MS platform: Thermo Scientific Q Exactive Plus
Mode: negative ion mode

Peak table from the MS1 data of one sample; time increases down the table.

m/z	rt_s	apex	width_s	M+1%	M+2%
711.2204	76	1.2e5	2	-	-
98.0248	76	1.2e5	8	-	-
503.1621	76	1.2e5	3	-	-
171.0301	76	1.2e5	3	-	-
359.1235	76	1.2e5	3	-	-
355.1251	76	1.2e5	4	-	-
325.0782	76	1.2e5	2	-	-
288.0840	76	1.1e5	3	-	-
309.0832	76	1.1e5	3	-	-
293.0882	76	1.1e5	3	-	-
261.0732	76	1.1e5	4	-	-
220.0288	76	1.0e5	8	-	-
173.0569	76	9.9e4	2	-	-
361.1256	77	1.0e6	3	-	-
241.0833	77	1.0e6	3	-	-
349.1619	77	7.7e5	9	-	-
138.0198	77	7.2e5	3	-	-
198.0410	77	4.6e5	3	-	-
303.1200	77	4.4e5	5	-	-
352.0711	77	4.3e5	3	-	-
535.2627	77	3.8e5	4	-	-
347.1462	77	2.5e5	3	-	-
653.3256	77	2.5e5	3	-	-
206.0495	77	2.4e5	3	-	-
152.0353	77	2.2e5	4	-	-
697.3144	77	1.9e5	3	-	-
337.0789	77	1.9e5	3	-	-
201.1247	77	1.9e5	8	-	-
373.2094	77	1.7e5	4	-	-
259.0938	77	1.7e5	4	-	-
182.0462	77	1.6e5	5	-	-
361.1619	77	1.5e5	5	-	-
305.0888	77	1.5e5	5	-	-
287.0888	77	1.5e5	11	-	-
239.0599	77	1.5e5	4	-	-
173.0458	77	1.5e5	31	-	-
298.1045	77	1.4e5	3	-	-
259.0575	77	1.4e5	3	-	-
406.1832	77	1.3e5	8	-	-
279.0392	77	1.3e5	6	-	-
263.0775	77	1.3e5	3	-	-
291.1201	77	1.1e5	5	-	-
203.0564	77	1.1e5	12	-	-
235.0825	77	1.1e5	4	-	-
143.0351	77	1.1e5	8	-	-
278.0343	77	1.0e5	4	-	-
386.2048	78	2.2e5	2	-	-
195.0335	79	2.6e5	5	-	-
173.0821	79	2.3e5	9	-	-
313.1409	79	2.0e5	6	-	-
273.1096	79	1.9e5	7	-	-
222.0446	79	1.8e5	7	-	-
306.0582	80	9.5e5	6	12	-
476.1888	80	1.9e5	5	-	-
303.1564	80	1.6e5	6	-	-
373.1731	80	1.6e5	4	-	-
286.1047	80	1.5e5	7	-	-
230.0308	80	1.0e5	7	-	-
199.0727	81	6.5e5	6	8	-
231.0989	81	5.5e5	3	-	-
383.1227	81	4.7e5	4	-	-
424.1363	81	4.1e5	4	19	-
226.0724	81	3.3e5	4	-	-
402.1521	81	2.9e5	6	-	-
163.0403	81	2.7e5	4	-	-
596.1341	81	2.5e5	4	-	-
288.1092	81	2.4e5	5	-	-
312.0952	81	2.2e5	4	-	-
302.1361	81	1.6e5	9	-	-
93.0346	81	1.4e5	6	-	-
327.1312	81	1.4e5	5	-	-
386.1573	81	1.3e5	4	-	-
213.0883	81	1.2e5	5	-	-
211.1091	81	1.2e5	11	-	-
418.1107	81	1.1e5	7	-	-
447.1626	81	1.0e5	6	-	-
461.0659	81	1.0e5	3	-	-
230.0672	82	9.8e5	5	9	-
231.1352	82	4.8e5	5	-	-
244.0829	82	3.0e5	5	-	-
389.1206	82	2.7e5	6	-	-
399.0966	82	2.7e5	4	-	-
325.1144	82	2.6e5	5	-	-
479.1998	82	2.2e5	5	-	-
111.0452	82	2.2e5	25	-	-
248.0544	82	1.9e5	6	-	-
318.1309	82	1.7e5	4	-	-
181.0638	82	1.6e5	4	-	-
325.9972	82	1.4e5	5	-	-
359.0623	82	1.3e5	6	-	-
389.0731	82	1.3e5	13	-	-
363.1778	82	1.3e5	9	-	-
119.0503	82	1.3e5	4	-	-
249.0983	82	1.2e5	6	-	-
359.1566	82	1.2e5	9	-	-
177.0770	82	1.1e5	6	-	-
334.0053	82	1.0e5	4	-	-
179.0214	82	1.0e5	5	-	-
121.0296	82	9.0e5	6	7	-
131.0351	82	6.6e5	15	-	-
165.0229	82	6.6e5	4	-	-
112.9857	82	6.1e5	49	-	-
539.2398	82	2.9e5	4	-	-
141.0559	82	2.1e5	5	-	-
304.1518	82	2.1e5	4	-	-
463.1587	82	2.0e5	6	-	-
270.1099	82	1.7e5	5	-	-
408.1415	82	1.6e5	4	-	-
342.1200	82	1.4e5	6	-	-
308.1100	82	1.4e5	5	-	-
195.0433	82	1.2e5	4	-	-
159.2794	82	1.2e5	4	-	-
308.1177	82	1.1e5	5	-	-
296.0779	82	1.0e5	6	-	-
88.0405	83	8.9e5	5	-	-
319.1402	83	7.5e5	4	-	-
174.0774	83	6.7e5	5	-	-
157.0508	83	4.7e5	6	-	-
238.0725	83	4.7e5	5	-	-
123.0453	83	2.4e5	4	-	-
324.1456	83	2.4e5	4	-	-
349.0890	83	2.0e5	5	-	-
223.0285	83	1.9e5	5	-	-
115.0765	83	1.5e5	5	-	-
113.0609	83	1.3e5	6	-	-
95.0503	83	1.3e5	4	-	-
304.9970	83	1.2e5	3	-	-
227.0543	83	1.2e5	5	-	-
495.1836	84	9.7e5	6	21	-
174.0410	84	5.4e5	5	-	-
275.0777	84	4.0e5	5	14	-
361.0893	84	2.6e5	6	-	-
339.0936	84	2.0e5	7	-	-
464.1888	84	1.7e5	11	-	-
258.1462	84	1.5e5	6	-	-
429.1992	84	1.4e5	9	-	-
402.1160	84	1.0e5	5	-	-
230.1148	85	3.4e5	5	-	-
219.0776	85	2.8e5	5	-	-
290.1613	85	1.6e5	6	-	-
398.1420	85	1.3e5	5	-	-
231.0149	86	7.4e5	3	-	-
534.2422	86	2.3e5	6	27	-
187.1090	86	9.5e5	7	9	-
398.0956	86	6.8e5	5	-	-
343.0786	86	6.3e5	5	12	43
383.0847	86	2.7e5	5	-	-
244.1305	86	2.0e5	6	-	-
522.1943	86	1.7e5	4	-	-
260.0237	86	1.7e5	5	-	-
618.2378	86	1.1e5	4	-	-
292.1040	87	5.8e5	5	16	-
381.1339	87	2.9e5	14	19	-
355.1250	87	1.8e5	6	-	-
400.1112	88	9.5e5	4	14	-
379.1725	88	7.5e5	14	16	-
204.0879	88	6.1e5	6	9	-
469.1327	88	5.9e5	4	17	-
328.0901	88	3.7e5	5	-	-
148.0334	88	2.6e5	5	-	-
232.0829	88	1.8e5	6	-	-
479.1520	88	1.6e5	3	-	-
187.0251	88	1.5e5	13	-	-
565.1758	88	1.4e5	3	-	-
752.2465	88	1.3e5	3	-	-
345.0942	89	1.0e6	5	16	-
414.1157	89	7.8e5	4	16	-
385.1004	89	5.3e5	5	16	-
99.0088	89	4.8e5	6	-	-
550.1657	89	3.0e5	5	21	-
249.0368	89	2.7e5	7	14	-
102.0560	89	1.6e5	5	-	-
510.1597	89	1.5e5	5	-	-
611.1815	89	1.4e5	4	-	-
737.2134	89	1.1e5	4	-	-
456.1853	89	1.0e5	4	-	-
454.1219	90	4.4e5	4	19	-
177.0406	90	3.8e5	7	9	-
535.1547	90	2.8e5	4	-	-
358.1623	90	2.6e5	5	-	-
495.1486	90	2.2e5	5	-	-
263.0445	90	2.1e5	6	-	-
222.0409	90	1.8e5	6	-	-
401.1680	90	1.8e5	5	-	-
445.1943	90	1.3e5	4	-	-
441.1742	90	1.2e5	4	-	-
268.0708	90	1.2e5	5	-	-
330.0695	90	2.5e5	6	-	-
200.0567	91	3.4e5	7	-	-
185.0095	91	2.1e5	5	-	-
414.2109	91	1.9e5	7	-	-
196.0254	91	1.4e5	5	-	-
420.1992	92	2.0e5	10	22	-
332.1466	92	1.0e5	6	-	-
434.1783	92	4.6e5	7	17	-
283.0689	92	1.3e5	5	-	-
213.0884	93	3.7e5	5	10	-
207.0877	93	2.1e5	38	-	-
274.0935	93	1.3e5	6	-	-
536.2104	94	6.9e5	8	25	5
294.0946	94	1.2e5	5	-	-
164.0720	94	1.0e6	7	12	-
144.0304	94	1.7e5	6	-	-
308.1103	94	1.3e5	5	-	-
147.0665	95	9.8e5	11	6	-
188.0567	96	4.1e5	5	7	-
333.1671	96	2.1e5	7	16	-
144.0668	97	7.9e5	5	6	-
276.0180	97	3.8e5	12	10	-
284.0259	97	2.3e5	14	-	-
238.0762	97	2.0e5	4	-	-
198.0749	97	1.5e5	7	-	-
251.0528	97	1.3e5	5	-	-
491.1941	97	1.2e5	5	24	-
403.1838	97	1.1e5	5	-	-
281.0994	97	5.4e5	10	-	-
361.1073	97	3.5e5	7	17	22
181.0371	97	3.0e5	5	-	-
361.1622	97	2.9e5	7	17	-
355.1364	97	2.1e5	5	12	-
369.1151	97	1.6e5	6	16	-
199.1091	97	1.3e5	7	-	-
292.1406	98	9.1e5	8	13	-
173.0094	98	4.0e5	5	9	-
111.0089	98	1.7e5	6	-	-
153.0328	98	1.7e5	4	-	-
214.0725	98	1.5e5	8	-	-
303.1202	98	4.5e5	6	14	-
329.0856	98	2.2e5	6	-	-
230.0131	98	1.5e5	10	-	-
306.0948	98	1.4e5	6	-	-
159.0301	98	1.4e5	6	-	-
298.0797	98	1.3e5	5	-	-
533.1867	98	1.0e5	5	-	-
243.0990	99	2.3e5	7	-	-
301.1046	99	1.7e5	8	17	-
312.0954	99	1.4e5	6	-	-
355.1251	100	1.8e5	6	-	-
275.1254	101	6.7e5	6	11	-
235.0728	101	1.7e5	7	12	-
194.0496	102	3.7e5	8	-	-
174.1139	102	3.5e5	6	7	-
273.1460	102	1.5e5	17	13	-
223.0286	102	1.3e5	7	-	-
180.0531	103	9.2e5	6	6	-
186.0775	103	2.1e5	10	8	-
314.0748	103	1.3e5	7	-	-
252.0763	103	1.2e5	6	-	-
503.1652	103	1.0e5	4	24	-
277.0867	104	6.0e5	7	-	-
213.1249	105	8.2e5	7	10	-
316.1518	105	3.8e5	7	14	-
201.1248	105	2.2e5	8	10	-
163.0615	105	4.4e5	5	-	-
94.0299	105	9.9e4	7	-	-
188.0931	106	8.7e5	5	9	-
138.0198	106	3.5e5	9	7	-
248.0780	107	1.3e5	19	12	-
145.0508	107	1.4e5	17	-	-
262.0395	108	2.6e5	14	-	-
184.0618	108	2.9e5	7	8	-
405.1520	110	1.6e5	7	16	-
359.1255	111	1.0e5	6	22	-
325.1522	112	4.3e5	6	15	-
495.1706	113	5.9e5	5	20	8
478.1806	113	4.4e5	5	20	9
177.0408	113	1.6e5	6	-	-
210.0776	113	1.5e5	6	12	-
491.2730	113	1.3e5	6	22	-
204.0881	113	1.3e5	8	-	-
406.1836	114	2.2e5	9	16	-
181.0371	115	5.9e5	7	6	-
257.0784	115	2.7e5	7	11	-
303.0838	115	2.1e5	8	12	-
160.0076	115	1.3e5	6	-	-
611.1375	115	1.1e5	10	22	-
320.0740	116	2.4e5	8	11	-
411.1445	116	1.0e5	15	20	-
272.1621	117	2.7e5	7	14	-
275.1254	117	2.3e5	6	12	-
283.0688	117	2.0e5	15	11	-
211.0728	119	5.7e5	8	9	2
316.1881	119	2.3e5	7	14	-
347.1464	121	1.1e5	9	15	-
392.1679	121	1.3e5	9	15	-
243.0513	121	1.2e5	7	12	-
89.0245	123	1.1e6	14	-	-
421.1833	123	1.7e5	24	21	-
233.1033	123	1.6e5	7	10	-
548.2945	123	1.5e5	7	25	-
202.0724	124	6.2e5	8	9	-
288.1205	124	1.1e5	8	14	-
535.2627	125	1.1e5	7	24	-
251.1041	129	1.0e5	7	14	-
135.0123	129	1.5e5	6	-	-
302.1361	129	1.3e5	8	13	-
173.0821	130	3.5e5	8	9	-
595.1427	131	1.6e5	11	27	-
436.1941	131	1.0e5	11	-	-
179.0386	131	3.6e5	7	-	-
87.0452	133	7.0e5	8	5	-
230.9601	133	1.3e5	7	-	-
113.0245	133	1.2e5	12	-	-
205.0357	133	1.6e5	7	9	-
112.9857	134	5.2e5	11	-	-
188.0931	134	1.0e5	8	-	-
288.0731	134	1.0e5	7	17	-
115.0402	134	3.8e5	24	-	-
143.0715	138	2.6e5	8	7	-
369.1418	138	1.6e5	13	16	-
307.0973	138	1.6e5	7	-	-
164.0719	138	5.3e5	4	-	-
500.2368	138	1.8e5	14	24	-
591.2524	140	1.1e5	7	29	-
295.0938	140	1.5e5	7	-	-
161.0821	141	1.3e5	8	-	-
179.0386	141	4.3e5	7	7	-
177.0229	142	1.9e5	12	8	-
429.1993	142	1.0e5	8	-	-
377.1569	143	1.2e5	10	16	-
299.1364	144	3.7e5	11	-	-
165.0419	144	8.5e5	10	6	-
224.0567	144	2.2e5	6	-	-
213.1248	144	2.1e5	32	-	-
218.0131	144	1.2e5	7	9	-
422.1781	145	1.3e5	8	22	-
579.1474	146	1.6e5	9	25	-
317.1356	147	1.2e5	8	15	-
165.0751	148	8.3e5	6	-	-
144.0667	148	3.4e5	8	-	-
277.0866	149	5.8e5	7	12	5
286.1412	149	1.8e5	16	-	-
357.1306	149	1.2e5	7	19	-
88.9881	151	7.9e5	19	-	-
117.0558	152	2.0e5	18	-	-
229.1196	152	1.3e5	10	13	-
491.2726	152	1.1e5	8	-	-
418.1834	152	1.2e5	8	20	-
88.0041	154	1.1e5	143	-	-
131.0350	155	5.6e5	3	-	-
536.2101	155	2.7e5	12	27	-
405.1519	155	1.5e5	10	-	-
164.0645	156	1.2e5	11	-	-
125.0355	156	1.6e5	12	-	-
306.0836	156	1.1e5	11	-	-
277.0599	157	9.8e5	8	10	30
310.0023	157	3.3e5	23	14	11
355.0761	157	3.2e5	11	14	-
173.0820	157	2.3e5	10	-	-
331.1148	158	1.2e5	12	19	-
161.0457	158	4.9e5	10	7	-
326.0996	158	2.2e5	11	16	-
96.9696	158	1.9e5	237	-	-
387.1412	158	1.2e5	30	-	-
373.1255	158	1.0e5	8	18	-
88.9881	159	9.2e5	7	2	-
112.9856	160	6.3e5	152	-	-
429.1991	160	1.6e5	7	18	-
474.0732	160	1.1e5	12	29	-
164.0775	160	1.0e5	9	-	-
312.0952	160	6.5e5	11	12	4
232.0593	160	4.9e5	14	11	-
386.1682	160	3.5e5	9	18	5
349.1618	160	2.4e5	10	16	-
318.0100	160	2.1e5	21	13	-
437.0834	160	1.5e5	9	30	-
429.0755	161	4.1e5	13	20	13
375.0907	161	2.8e5	6	12	-
449.1639	161	1.1e5	5	19	-
548.1490	161	1.1e5	10	37	-
593.1468	161	1.1e5	10	30	-
147.0452	162	6.6e5	9	9	-
218.0130	162	1.7e5	6	8	-
165.0691	162	1.1e5	8	-	-
210.0774	162	1.1e5	13	-	-
563.1523	162	2.9e5	9	23	-
507.2309	163	3.2e5	8	29	-
441.1517	163	2.2e5	19	22	-
464.1887	163	2.0e5	15	22	-
268.0863	163	1.9e5	7	11	-
217.1195	164	3.8e5	8	11	-
145.0508	166	2.0e5	10	-	-
326.1248	167	2.2e5	14	18	-
267.0738	168	1.1e5	12	-	-
89.0245	169	1.0e6	7	-	-
328.1153	169	1.7e5	11	15	-
119.0503	172	1.1e5	8	9	-
222.0774	172	2.2e5	7	12	-
208.0981	172	1.3e5	11	12	-
359.0625	173	2.4e5	9	15	-
244.1305	176	2.6e5	9	12	-
258.1462	177	1.6e5	8	12	-
201.1247	180	4.4e5	8	9	-
152.0354	180	1.1e5	9	-	-
88.9881	181	7.2e5	19	-	-
526.2522	181	3.1e5	31	27	-
158.0824	181	2.7e5	12	-	-
161.0821	181	1.2e5	11	10	-
113.0245	185	1.8e5	12	-	-
230.9599	185	1.4e5	10	7	11
